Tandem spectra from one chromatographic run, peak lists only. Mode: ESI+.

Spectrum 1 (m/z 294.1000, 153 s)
(132.1000 0.17), (133.0984 0.08), (160.0807 1.00), (161.0724 0.57), (247.1543 0.08), (248.1684 0.09)

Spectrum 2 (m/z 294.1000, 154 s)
(132.0880 0.17), (133.0869 0.07), (160.0321 1.00), (161.0506 0.55), (247.1552 0.07), (248.1184 0.08)

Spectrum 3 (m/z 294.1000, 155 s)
(132.0799 0.19), (133.0716 0.09), (160.0525 1.00), (161.0300 0.73), (247.0629 0.07), (248.1227 0.12)

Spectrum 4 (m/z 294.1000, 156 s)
(132.0957 0.19), (133.1087 0.11), (160.0822 1.00), (161.0528 0.79), (247.1770 0.06), (248.1336 0.11)

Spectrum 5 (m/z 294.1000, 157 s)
(132.0995 0.18), (133.0967 0.06), (160.0722 1.00), (161.0524 0.44), (247.1451 0.07), (248.1428 0.07)

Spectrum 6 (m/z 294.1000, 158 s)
(132.1101 0.17), (133.1189 0.11), (160.1130 1.00), (161.0823 0.79), (247.1438 0.06), (248.1279 0.12)

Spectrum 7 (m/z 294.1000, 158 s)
(132.0886 0.17), (133.0859 0.09), (160.0691 1.00), (161.0584 0.67), (247.1384 0.05), (248.1588 0.11)

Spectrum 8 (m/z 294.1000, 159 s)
(132.1006 0.17), (133.1075 0.08), (160.0949 1.00), (161.0552 0.58), (247.1105 0.07), (248.1414 0.09)

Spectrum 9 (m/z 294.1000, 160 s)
(132.0768 0.17), (133.0707 0.07), (160.0513 1.00), (161.0466 0.51), (247.1353 0.06), (248.0970 0.08)

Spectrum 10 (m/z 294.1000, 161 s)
(132.0941 0.18), (133.1128 0.08), (160.0890 1.00), (161.0552 0.58), (247.1620 0.07), (248.1914 0.09)

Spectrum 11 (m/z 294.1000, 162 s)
(132.1100 0.18), (133.0753 0.07), (160.0578 1.00), (161.0427 0.55), (247.1042 0.07), (248.1209 0.09)

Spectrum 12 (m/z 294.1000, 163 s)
(132.1284 0.18), (133.1444 0.10), (160.1103 1.00), (161.0621 0.70), (247.1497 0.07), (248.1703 0.12)

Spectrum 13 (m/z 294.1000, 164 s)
(132.1175 0.19), (133.1131 0.09), (160.0935 1.00), (161.0792 0.71), (247.1558 0.07), (248.1683 0.11)

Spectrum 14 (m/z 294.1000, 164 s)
(132.1279 0.18), (133.1111 0.11), (160.0796 1.00), (161.0824 0.83), (247.1740 0.06), (248.1695 0.14)

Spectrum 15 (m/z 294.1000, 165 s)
(132.1276 0.18), (133.1270 0.10), (160.1449 1.00), (161.0874 0.79), (247.1427 0.07), (248.1664 0.12)

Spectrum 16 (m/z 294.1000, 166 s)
(132.1152 0.18), (133.1167 0.08), (160.1145 1.00), (161.0803 0.67), (247.0863 0.06), (248.1584 0.11)

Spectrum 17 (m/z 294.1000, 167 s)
(132.1186 0.17), (133.1219 0.08), (160.0733 1.00), (161.0647 0.51), (247.1630 0.08), (248.1182 0.08)

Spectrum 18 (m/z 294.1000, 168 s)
(132.0647 0.19), (133.0714 0.09), (160.0465 1.00), (161.0400 0.73), (247.1009 0.06), (248.1309 0.11)

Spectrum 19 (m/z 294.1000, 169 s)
(132.1070 0.17), (133.1007 0.06), (160.0734 1.00), (161.0676 0.56), (247.1163 0.08), (248.1564 0.09)

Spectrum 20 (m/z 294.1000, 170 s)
(132.1087 0.17), (133.1341 0.09), (160.0912 1.00), (161.0670 0.65), (247.1079 0.05), (248.1357 0.11)

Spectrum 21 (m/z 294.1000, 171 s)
(132.1092 0.17), (133.1027 0.08), (160.0921 1.00), (161.0642 0.65), (247.1448 0.08), (248.1307 0.09)

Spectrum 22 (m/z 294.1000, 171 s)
(132.0971 0.18), (133.1032 0.11), (160.0754 1.00), (161.0291 0.78), (247.1344 0.06), (248.1716 0.14)

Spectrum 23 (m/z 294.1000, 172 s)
(132.0949 0.17), (133.1072 0.10), (160.0905 1.00), (161.0627 0.69), (247.1626 0.06), (248.1992 0.11)

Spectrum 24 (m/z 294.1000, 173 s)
(132.0881 0.17), (133.0797 0.07), (160.0861 1.00), (161.0613 0.60), (247.1526 0.07), (248.1511 0.09)

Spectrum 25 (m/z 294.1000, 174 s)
(132.0997 0.17), (133.1011 0.09), (160.1197 1.00), (161.0633 0.69), (247.1482 0.06), (248.1367 0.11)

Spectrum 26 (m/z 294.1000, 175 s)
(132.1212 0.19), (133.0843 0.09), (160.0555 1.00), (161.0670 0.77), (247.1269 0.07), (248.1378 0.13)

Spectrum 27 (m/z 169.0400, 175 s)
(125.1283 0.03), (126.1235 0.09), (127.0627 0.06), (141.0521 1.00), (142.0403 0.02), (151.1058 0.11), (152.0116 0.35)

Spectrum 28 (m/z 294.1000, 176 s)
(132.0948 0.19), (133.0863 0.07), (160.0688 1.00), (161.0532 0.56), (247.0898 0.08), (248.1387 0.08)

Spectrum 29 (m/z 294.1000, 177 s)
(132.0999 0.17), (133.1339 0.09), (160.0747 1.00), (161.0646 0.71), (247.1397 0.06), (248.1493 0.11)

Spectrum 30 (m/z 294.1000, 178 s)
(132.0837 0.19), (133.0826 0.08), (160.0591 1.00), (161.0636 0.60), (247.1145 0.08), (248.1134 0.10)

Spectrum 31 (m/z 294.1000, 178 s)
(132.1090 0.17), (133.1021 0.07), (160.0722 1.00), (161.0683 0.54), (247.1459 0.07), (248.1665 0.09)

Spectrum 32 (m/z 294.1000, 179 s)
(132.1093 0.18), (133.0871 0.10), (160.0945 1.00), (161.0780 0.70), (247.1579 0.07), (248.1760 0.12)

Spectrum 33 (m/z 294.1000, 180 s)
(132.1499 0.19), (133.1427 0.08), (160.1454 1.00), (161.1040 0.69), (247.2043 0.06), (248.1829 0.11)

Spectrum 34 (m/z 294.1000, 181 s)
(132.1109 0.17), (133.1110 0.09), (160.1042 1.00), (161.0692 0.74), (247.1218 0.07), (248.1465 0.11)

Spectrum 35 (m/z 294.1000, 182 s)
(132.1052 0.18), (133.1097 0.08), (160.0639 1.00), (161.0713 0.58), (247.1913 0.07), (248.1607 0.08)

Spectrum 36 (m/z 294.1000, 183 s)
(132.0632 0.18), (133.0840 0.10), (160.0804 1.00), (161.0578 0.78), (247.1295 0.06), (248.1465 0.13)

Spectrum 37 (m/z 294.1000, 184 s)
(132.0999 0.19), (133.1039 0.10), (160.0798 1.00), (161.0662 0.73), (247.1400 0.07), (248.1339 0.12)

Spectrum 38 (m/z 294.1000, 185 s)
(132.0859 0.18), (133.0849 0.09), (160.0785 1.00), (161.0748 0.63), (247.1572 0.07), (248.1471 0.11)

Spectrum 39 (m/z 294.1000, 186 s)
(132.0636 0.19), (133.0651 0.09), (160.0649 1.00), (161.0198 0.72), (247.1365 0.06), (248.1348 0.11)

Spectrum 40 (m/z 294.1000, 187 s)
(132.0610 0.17), (133.0807 0.09), (160.0764 1.00), (161.0523 0.67), (247.1034 0.06), (248.1392 0.10)

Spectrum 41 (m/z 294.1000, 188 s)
(132.0865 0.19), (133.0742 0.06), (160.0463 1.00), (161.0434 0.63), (247.1251 0.07), (248.1141 0.09)

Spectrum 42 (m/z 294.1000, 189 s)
(132.0955 0.18), (133.0919 0.09), (160.0960 1.00), (161.0644 0.72), (247.1253 0.06), (248.1615 0.11)

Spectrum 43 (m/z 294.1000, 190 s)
(132.0447 0.18), (133.0822 0.05), (160.0600 1.00), (161.0182 0.41), (247.1257 0.08), (248.1191 0.07)

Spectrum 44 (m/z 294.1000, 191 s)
(132.0710 0.16), (133.1040 0.06), (160.0573 1.00), (161.0637 0.49), (247.1005 0.08), (248.1385 0.07)

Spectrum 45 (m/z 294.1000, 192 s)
(132.1101 0.18), (133.1164 0.10), (160.1029 1.00), (161.0883 0.76), (247.1521 0.06), (248.1604 0.12)

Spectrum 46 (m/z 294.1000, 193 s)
(132.1180 0.19), (133.1143 0.10), (160.0968 1.00), (161.0594 0.77), (247.1764 0.06), (248.1338 0.13)

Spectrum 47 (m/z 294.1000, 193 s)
(132.0887 0.18), (133.0772 0.07), (160.0577 1.00), (161.0618 0.53), (247.1422 0.08), (248.1512 0.09)

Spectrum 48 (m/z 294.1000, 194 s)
(132.0936 0.18), (133.1046 0.06), (160.0637 1.00), (161.0458 0.48), (247.1319 0.08), (248.1146 0.08)

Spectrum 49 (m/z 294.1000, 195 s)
(132.0651 0.17), (133.0965 0.08), (160.0965 1.00), (161.0606 0.67), (247.1177 0.06), (248.1623 0.11)

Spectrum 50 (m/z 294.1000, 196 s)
(132.0864 0.18), (133.0967 0.09), (160.0691 1.00), (161.0491 0.71), (247.1005 0.07), (248.0963 0.12)

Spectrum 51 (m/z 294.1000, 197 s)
(132.1442 0.20), (133.1190 0.10), (160.0748 1.00), (161.0682 0.75), (247.1396 0.06), (248.1579 0.12)

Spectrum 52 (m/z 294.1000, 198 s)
(132.0848 0.18), (133.0731 0.06), (160.0784 1.00), (161.0621 0.52), (247.1349 0.08), (248.1642 0.07)

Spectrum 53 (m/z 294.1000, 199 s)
(132.1044 0.17), (133.0945 0.06), (160.0861 1.00), (161.0661 0.44), (247.1417 0.08), (248.2242 0.07)

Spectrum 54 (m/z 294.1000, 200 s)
(132.1390 0.17), (133.1438 0.09), (160.1205 1.00), (161.0993 0.77), (247.1833 0.06), (248.1580 0.11)

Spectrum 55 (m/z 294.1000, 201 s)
(132.0620 0.17), (133.0571 0.06), (160.0584 1.00), (161.0377 0.53), (247.1099 0.08), (248.1215 0.10)

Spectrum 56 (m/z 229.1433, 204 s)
(83.1193 0.04), (101.1404 0.03), (111.0938 0.05), (124.0889 0.03), (129.1029 0.36), (141.0984 0.05), (142.1304 0.30), (147.0892 0.39), (170.1035 0.03), (193.1298 0.11), (211.1485 1.00)

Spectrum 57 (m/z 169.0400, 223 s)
(123.0755 0.06), (125.1028 0.03), (126.1377 0.09), (127.0428 0.05), (137.1107 0.02), (141.0639 1.00), (142.1204 0.05), (151.0788 0.13), (151.9957 0.31)

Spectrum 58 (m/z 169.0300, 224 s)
(98.0556 0.02), (109.1440 0.03), (123.1086 0.07), (126.1002 0.08), (127.1478 0.06), (137.0876 0.03), (141.0635 1.00), (142.0641 0.05), (151.0517 0.13), (152.0097 0.31)

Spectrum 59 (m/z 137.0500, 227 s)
(91.0767 0.10), (93.1112 0.11), (95.0801 0.15), (109.1136 0.48), (110.1400 0.02), (119.0320 1.00), (120.0188 0.17)

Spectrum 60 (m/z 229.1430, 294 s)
(83.1105 0.04), (111.0980 0.06), (129.1029 0.35), (141.1290 0.05), (142.1198 0.06), (147.0858 0.43), (193.1410 0.11), (211.1216 1.00), (211.8099 0.04)

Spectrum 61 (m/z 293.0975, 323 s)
(132.1684 1.00), (134.1497 0.03), (247.1596 0.62), (249.1007 0.06), (275.1741 0.05)

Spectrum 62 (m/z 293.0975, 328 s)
(132.1729 1.00), (134.1583 0.03), (149.1443 0.02), (247.1504 0.62), (249.0854 0.06), (275.2438 0.06)

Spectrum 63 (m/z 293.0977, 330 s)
(132.1220 1.00), (134.0759 0.04), (247.1204 0.67), (249.0633 0.07), (275.1910 0.06)

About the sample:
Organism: Homo sapiens
Instrument: LTQ Orbitrap Velos (Thermo Scientific)
Preparation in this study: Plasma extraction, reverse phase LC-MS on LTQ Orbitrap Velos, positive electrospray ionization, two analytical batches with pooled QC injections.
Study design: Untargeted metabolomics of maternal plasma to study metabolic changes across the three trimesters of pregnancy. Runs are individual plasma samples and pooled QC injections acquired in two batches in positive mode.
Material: maternal plasma
Data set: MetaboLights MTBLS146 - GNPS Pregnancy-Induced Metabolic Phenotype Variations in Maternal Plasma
